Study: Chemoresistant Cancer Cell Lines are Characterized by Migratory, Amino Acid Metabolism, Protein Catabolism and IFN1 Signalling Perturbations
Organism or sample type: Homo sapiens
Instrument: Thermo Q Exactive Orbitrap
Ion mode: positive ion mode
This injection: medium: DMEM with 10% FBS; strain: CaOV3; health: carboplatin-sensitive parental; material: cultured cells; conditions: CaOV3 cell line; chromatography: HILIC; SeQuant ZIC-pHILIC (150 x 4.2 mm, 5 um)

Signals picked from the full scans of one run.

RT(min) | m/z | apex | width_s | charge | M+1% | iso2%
9.58 | 294.2098 | 1.8e6 | 10 | - | - | -
9.58 | 85.0286 | 1.7e6 | 9 | - | - | -
9.60 | 332.1107 | 4.0e6 | 25 | - | - | -
9.61 | 392.2546 | 2.3e6 | 25 | - | - | -
9.61 | 481.2130 | 1.3e6 | 14 | - | - | -
9.63 | 166.1217 | 3.0e6 | 6 | - | - | -
9.64 | 538.3125 | 2.2e6 | 20 | - | - | -
9.66 | 120.0899 | 6.7e6 | 20 | - | - | -
9.66 | 120.0714 | 5.1e6 | 14 | - | - | -
9.66 | 165.0083 | 2.5e6 | 9 | - | - | -
9.66 | 150.0636 | 2.3e6 | 17 | - | - | -
9.66 | 120.0482 | 2.3e6 | 15 | - | - | -
9.67 | 520.1478 | 6.7e6 | 14 | 1 | 34 | 55
9.67 | 120.0934 | 4.8e6 | 13 | - | - | -
9.67 | 414.0604 | 2.2e6 | 18 | - | - | -
9.69 | 190.0861 | 6.3e6 | 17 | - | - | -
9.69 | 121.0775 | 3.3e6 | 20 | - | - | -
9.69 | 104.0621 | 3.2e6 | 18 | - | - | -
9.69 | 687.2218 | 2.4e6 | 20 | - | - | -
9.69 | 148.0757 | 2.0e6 | 20 | - | - | -
9.70 | 271.0329 | 3.9e6 | 20 | - | - | -
9.72 | 144.0808 | 4.3e6 | 17 | - | - | -
9.72 | 262.1648 | 3.1e6 | 36 | - | - | -
9.72 | 167.1742 | 2.9e6 | 22 | - | - | -
9.72 | 685.2245 | 2.5e6 | 15 | - | - | -
9.72 | 92.0582 | 1.7e6 | 22 | - | - | -
9.73 | 255.0187 | 3.4e6 | 19 | - | - | -
9.73 | 228.0086 | 1.7e6 | 7 | - | - | -
9.73 | 121.0650 | 1.7e6 | 18 | - | - | -
9.75 | 166.0551 | 6.6e6 | 15 | - | - | -
9.75 | 120.0723 | 5.5e6 | 17 | - | - | -
9.75 | 104.0578 | 3.0e6 | 18 | - | - | -
9.75 | 119.0730 | 2.4e6 | 23 | - | - | -
9.75 | 257.0167 | 1.4e6 | 17 | - | - | -
9.77 | 129.1047 | 3.5e6 | 19 | - | - | -
9.77 | 169.0946 | 2.2e6 | 15 | - | - | -
9.78 | 120.0666 | 6.6e6 | 11 | - | - | -
9.80 | 120.0960 | 6.3e6 | 14 | - | - | -
9.80 | 188.0684 | 4.9e6 | 18 | - | - | -
9.80 | 165.0085 | 2.5e6 | 10 | - | - | -
9.80 | 123.9645 | 1.6e6 | 11 | - | - | -
9.83 | 144.1023 | 5.4e6 | 14 | - | - | -
9.83 | 85.0284 | 1.2e6 | 8 | - | - | -
9.84 | 156.0771 | 1.9e6 | 25 | - | - | -
9.84 | 145.0038 | 1.7e6 | 5 | - | - | -
9.84 | 384.1764 | 1.6e6 | 9 | - | - | -
9.84 | 210.0500 | 1.2e6 | 13 | - | - | -
9.84 | 523.1741 | 1.1e6 | 7 | - | - | -
9.84 | 697.5331 | 9.7e5 | 4 | - | - | -
9.86 | 353.1167 | 2.0e6 | 4 | - | - | -
9.86 | 599.4011 | 1.8e6 | 13 | - | - | -
9.86 | 296.1326 | 1.2e6 | 7 | - | - | -
9.87 | 303.0709 | 2.3e6 | 11 | - | - | -
9.87 | 340.2812 | 1.2e6 | 14 | - | - | -
9.87 | 227.1641 | 1.1e6 | 7 | - | - | -
9.89 | 328.8421 | 1.8e6 | 24 | - | - | -
9.89 | 232.1547 | 1.2e6 | 12 | - | - | -
9.89 | 214.1002 | 1.2e6 | 26 | - | - | -
9.90 | 105.9537 | 5.9e6 | 33 | - | - | -
9.90 | 168.0654 | 1.9e6 | 25 | - | - | -
9.92 | 114.0552 | 5.0e6 | 20 | - | - | -
9.92 | 335.1059 | 2.0e6 | 5 | - | - | -
9.92 | 144.9617 | 1.8e6 | 16 | - | - | -
9.92 | 144.9996 | 1.5e6 | 9 | - | - | -
9.92 | 297.1808 | 1.2e6 | 11 | - | - | -
9.92 | 697.5387 | 1.1e6 | 19 | - | - | -
9.92 | 106.0865 | 1.0e6 | 12 | - | - | -
9.92 | 146.9595 | 1.0e6 | 11 | - | - | -
9.93 | 417.7745 | 1.7e6 | 21 | - | - | -
9.93 | 144.9939 | 1.6e6 | 12 | - | - | -
9.95 | 91.0542 | 1.9e6 | 5 | - | - | -
9.95 | 245.1498 | 1.8e6 | 15 | - | - | -
9.95 | 502.7114 | 1.5e6 | 15 | - | - | -
9.95 | 788.6098 | 1.4e6 | 21 | - | - | -
9.96 | 149.1003 | 1.7e6 | 10 | - | - | -
9.98 | 393.1267 | 1.4e6 | 15 | - | - | -
9.98 | 298.1146 | 9.6e5 | 11 | - | - | -
9.99 | 171.0766 | 3.3e6 | 18 | - | - | -
9.99 | 104.0708 | 1.8e6 | 16 | - | - | -
9.99 | 281.8204 | 1.4e6 | 13 | - | - | -
9.99 | 349.2647 | 1.4e6 | 19 | - | - | -
9.99 | 235.9257 | 9.5e5 | 6 | - | - | -
10.01 | 162.0761 | 4.5e6 | 21 | - | - | -
10.01 | 371.1448 | 2.8e6 | 14 | - | - | -
10.01 | 283.8185 | 1.9e6 | 15 | - | - | -
10.02 | 453.8450 | 2.2e6 | 18 | - | - | -
10.02 | 455.3497 | 1.8e6 | 24 | - | - | -
10.02 | 130.9666 | 1.7e6 | 26 | - | - | -
10.02 | 141.1138 | 1.4e6 | 25 | - | - | -
10.02 | 376.0308 | 1.1e6 | 13 | - | - | -
10.04 | 228.0979 | 4.7e6 | 13 | - | - | -
10.04 | 182.0813 | 2.3e6 | 15 | - | - | -
10.04 | 192.1387 | 1.9e6 | 18 | - | - | -
10.04 | 325.8485 | 1.7e6 | 23 | - | - | -
10.04 | 733.5555 | 1.6e6 | 21 | - | - | -
10.04 | 241.0799 | 1.4e6 | 13 | - | - | -
10.04 | 116.0708 | 1.1e6 | 23 | - | - | -
10.04 | 327.8469 | 1.1e6 | 19 | - | - | -
10.04 | 102.0552 | 9.7e5 | 9 | - | - | -
10.04 | 314.1071 | 9.6e5 | 11 | - | - | -
10.05 | 158.0815 | 3.6e6 | 16 | - | - | -
10.05 | 323.8501 | 1.4e6 | 22 | - | - | -
10.07 | 234.0771 | 4.1e6 | 34 | - | - | -
10.07 | 264.1078 | 1.8e6 | 12 | - | - | -
10.07 | 144.0659 | 1.5e6 | 15 | - | - | -
10.07 | 269.1246 | 1.3e6 | 15 | - | - | -
10.07 | 85.0283 | 1.2e6 | 17 | - | - | -
10.07 | 278.6131 | 1.2e6 | 8 | - | - | -
10.08 | 132.1408 | 4.2e6 | 7 | - | - | -
10.08 | 286.0897 | 3.7e6 | 12 | - | - | -
10.08 | 176.0919 | 1.5e6 | 24 | - | - | -
10.08 | 204.0869 | 1.2e6 | 19 | - | - | -
10.08 | 170.0812 | 1.2e6 | 15 | - | - | -
10.08 | 350.1921 | 1.0e6 | 8 | - | - | -
10.08 | 288.2535 | 9.5e5 | 20 | - | - | -
10.10 | 224.1282 | 2.1e6 | 6 | - | - | -
10.11 | 164.0378 | 1.9e6 | 16 | - | - | -
10.11 | 132.9648 | 1.1e6 | 17 | - | - | -
10.13 | 205.1184 | 5.0e6 | 14 | - | - | -
10.13 | 395.2022 | 1.8e6 | 11 | - | - | -
10.13 | 303.0560 | 1.3e6 | 14 | - | - | -
10.14 | 132.0635 | 7.1e6 | 5 | - | - | -
10.14 | 208.0988 | 1.7e6 | 11 | - | - | -
10.14 | 86.1002 | 1.2e6 | 7 | - | - | -
10.14 | 759.5699 | 9.9e5 | 18 | - | - | -
10.19 | 687.2128 | 2.6e6 | 14 | - | - | -
10.20 | 322.1667 | 3.6e6 | 9 | - | - | -
10.20 | 405.8068 | 1.9e6 | 15 | - | - | -
10.20 | 85.0284 | 1.8e6 | 14 | - | - | -
10.22 | 475.1351 | 1.8e6 | 9 | - | - | -
10.22 | 504.3279 | 1.5e6 | 13 | - | - | -
10.22 | 358.0945 | 1.2e6 | 14 | - | - | -
10.22 | 321.1702 | 1.0e6 | 8 | - | - | -
10.23 | 237.0485 | 4.9e6 | 11 | - | - | -
10.23 | 132.8729 | 3.0e6 | 6 | - | - | -
10.23 | 489.1900 | 1.6e6 | 6 | - | - | -
10.23 | 346.0919 | 1.5e6 | 9 | - | - | -
10.23 | 86.1052 | 1.5e6 | 19 | - | - | -
10.23 | 688.2159 | 1.3e6 | 11 | - | - | -
10.25 | 343.1895 | 5.0e6 | 29 | - | - | -
10.25 | 203.0815 | 4.3e6 | 15 | - | - | -
10.25 | 132.1271 | 3.6e6 | 4 | - | - | -
10.25 | 453.1531 | 1.6e6 | 13 | - | - | -
10.25 | 146.9866 | 1.4e6 | 11 | - | - | -
10.26 | 586.2993 | 4.5e6 | 10 | - | - | -
10.26 | 132.1300 | 2.6e6 | 9 | - | - | -
10.26 | 647.2134 | 1.4e6 | 7 | - | - | -
10.26 | 154.0839 | 1.4e6 | 8 | - | - | -
10.26 | 585.4409 | 1.2e6 | 11 | - | - | -
10.28 | 588.2979 | 2.5e6 | 7 | - | - | -
10.28 | 222.0959 | 2.1e6 | 19 | - | - | -
10.28 | 456.1517 | 1.3e6 | 14 | - | - | -
10.28 | 135.1100 | 1.3e6 | 9 | - | - | -
10.29 | 458.2030 | 3.7e6 | 10 | 1 | 31 | 49
10.31 | 221.0346 | 4.1e6 | 16 | - | - | -
10.31 | 86.0755 | 9.9e5 | 7 | - | - | -
10.32 | 454.1527 | 2.4e6 | 14 | 1 | 46 | -
10.32 | 587.3023 | 1.6e6 | 7 | - | - | -
10.32 | 458.1496 | 1.4e6 | 13 | - | - | -
10.34 | 132.0762 | 2.9e6 | 13 | - | - | -
10.34 | 223.0329 | 2.7e6 | 14 | - | - | -
10.35 | 241.0795 | 6.6e6 | 15 | - | - | -
10.35 | 504.1198 | 1.7e6 | 10 | - | - | -
10.35 | 307.1862 | 1.3e6 | 5 | - | - | -
10.35 | 324.1282 | 1.1e6 | 6 | - | - | -
10.35 | 308.1708 | 9.4e5 | 6 | - | - | -
10.37 | 231.0741 | 2.8e6 | 9 | - | - | -
10.37 | 92.1104 | 1.3e6 | 19 | - | - | -
10.37 | 405.8065 | 1.2e6 | 11 | - | - | -
10.37 | 133.0893 | 1.1e6 | 12 | - | - | -
10.38 | 132.1447 | 6.8e6 | 8 | - | - | -
10.38 | 193.1548 | 3.1e6 | 6 | - | - | -
10.38 | 136.0757 | 1.9e6 | 11 | - | - | -
10.38 | 810.6026 | 1.4e6 | 35 | - | - | -
10.38 | 504.3288 | 1.2e6 | 5 | - | - | -
10.38 | 787.6011 | 1.1e6 | 7 | - | - | -
10.40 | 374.0327 | 5.6e6 | 14 | - | - | -
10.40 | 192.0654 | 4.7e6 | 14 | - | - | -
10.40 | 115.0866 | 4.4e6 | 16 | - | - | -
10.40 | 132.8709 | 2.6e6 | 14 | - | - | -
10.40 | 350.0668 | 2.2e6 | 11 | - | - | -
10.40 | 212.0845 | 1.2e6 | 12 | - | - | -
10.41 | 132.0581 | 4.9e6 | 4 | - | - | -
10.41 | 294.1005 | 2.7e6 | 22 | - | - | -
10.41 | 552.1838 | 1.5e6 | 8 | - | - | -
10.43 | 132.0650 | 5.3e6 | 8 | - | - | -
10.43 | 376.0311 | 3.1e6 | 16 | - | - | -
10.43 | 276.0901 | 9.7e5 | 13 | - | - | -
10.43 | 198.0878 | 9.6e5 | 5 | - | - | -
10.45 | 186.1125 | 2.0e6 | 9 | - | - | -
10.45 | 310.1864 | 1.4e6 | 5 | - | - | -
10.45 | 181.0529 | 1.2e6 | 5 | - | - | -
10.45 | 267.1088 | 1.2e6 | 7 | - | - | -
10.45 | 145.9799 | 1.0e6 | 10 | - | - | -
10.45 | 341.1703 | 9.4e5 | 5 | - | - | -
10.48 | 132.0610 | 5.6e6 | 13 | - | - | -
10.48 | 132.0771 | 1.7e6 | 8 | - | - | -
10.48 | 645.1953 | 1.6e6 | 7 | - | - | -
10.48 | 411.7799 | 1.6e6 | 14 | - | - | -
10.48 | 599.4015 | 1.5e6 | 13 | - | - | -
